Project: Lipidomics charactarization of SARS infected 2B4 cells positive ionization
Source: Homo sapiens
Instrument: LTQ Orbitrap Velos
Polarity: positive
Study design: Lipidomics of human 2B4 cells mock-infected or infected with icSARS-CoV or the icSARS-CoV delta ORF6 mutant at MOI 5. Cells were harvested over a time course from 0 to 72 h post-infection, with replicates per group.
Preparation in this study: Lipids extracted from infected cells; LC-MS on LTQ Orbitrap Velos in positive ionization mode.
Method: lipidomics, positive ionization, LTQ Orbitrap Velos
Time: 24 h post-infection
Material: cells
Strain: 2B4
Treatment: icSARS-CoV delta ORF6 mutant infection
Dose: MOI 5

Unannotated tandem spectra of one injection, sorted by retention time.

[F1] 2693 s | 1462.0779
577.7197 : 10, 578.8633 : 7, 603.6988 : 57, 692.7825 : 7, 693.6516 : 10, 702.6095 : 13, 704.5353 : 9, 706.7719 : 19, 707.6652 : 17, 718.6750 : 63, 730.8908 : 33, 732.7375 : 77, 742.6345 : 9, 744.5691 : 100, 747.0038 : 17, 757.5962 : 10, 758.7301 : 28, 760.7377 : 23, 761.5983 : 21, 770.7189 : 59, 773.1182 : 11, 774.7859 : 8, 788.6445 : 6, 816.8066 : 7, 884.7141 : 44, 885.6837 : 51, 1403.1617 : 27, 1444.1666 : 11.

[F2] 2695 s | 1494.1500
707.6079 : 4, 732.5895 : 9, 733.5759 : 11, 734.6276 : 88, 735.5994 : 4, 748.6991 : 10, 760.6132 : 100, 761.6544 : 10, 762.7169 : 7, 774.7137 : 11, 775.6594 : 2, 787.6748 : 4, 917.7057 : 7, 943.7936 : 4, 944.7365 : 4, 1435.1176 : 8.

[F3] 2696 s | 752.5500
359.2630 : 3, 360.2601 : 5, 361.2682 : 5, 362.2965 : 2, 363.3082 : 8, 364.2774 : 11, 365.2666 : 14, 366.2653 : 7, 387.2853 : 3, 388.3057 : 6, 389.3183 : 6, 390.2976 : 25, 391.2823 : 10, 392.3055 : 16, 393.3087 : 17, 394.3171 : 10, 611.5817 : 100, 612.2565 : 3, 734.5851 : 15.

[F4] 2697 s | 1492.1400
706.5845 : 23, 720.7181 : 4, 731.6836 : 2, 732.6199 : 100, 734.6539 : 8, 744.6445 : 3, 746.5870 : 13, 748.6365 : 2, 758.6571 : 8, 760.6281 : 87, 761.5988 : 4, 762.7122 : 2, 774.6328 : 13, 786.6973 : 26, 787.7435 : 4, 800.6769 : 3, 915.6958 : 3, 943.7885 : 7, 969.8120 : 4, 1433.2206 : 8.

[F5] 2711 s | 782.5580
184.0241 : 81, 184.8360 : 2, 599.5643 : 20, 627.5939 : 2, 641.5931 : 6, 723.5226 : 100, 724.2857 : 3.

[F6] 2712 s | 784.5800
184.0027 : 100, 184.9895 : 7, 600.5409 : 7, 601.5425 : 4, 723.5345 : 4, 724.5489 : 42, 725.5294 : 21, 741.5195 : 2.

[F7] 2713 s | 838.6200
184.0358 : 100, 184.9984 : 21, 186.0092 : 4, 653.5937 : 19.

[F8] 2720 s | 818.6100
184.0155 : 100, 184.8424 : 3, 508.4790 : 3, 550.3752 : 11, 552.4024 : 2, 633.6294 : 18, 676.5674 : 2, 677.6091 : 39, 758.5660 : 15, 759.5861 : 18, 774.5947 : 2.

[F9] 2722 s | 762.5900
184.0261 : 100, 185.0393 : 29, 186.0531 : 11, 378.2964 : 7, 385.3026 : 3.

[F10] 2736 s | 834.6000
184.0076 : 100, 185.0834 : 2, 563.6176 : 2, 649.6288 : 5, 650.5970 : 2, 651.5880 : 5, 747.6486 : 2, 774.5612 : 17, 775.5574 : 28.

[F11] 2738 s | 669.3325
277.2647 : 9, 295.2716 : 96, 339.9850 : 30, 613.5282 : 6, 652.2835 : 100.

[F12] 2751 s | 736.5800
184.0441 : 100, 185.0318 : 35, 186.0573 : 15, 378.3005 : 5, 693.5637 : 2, 718.6732 : 4.
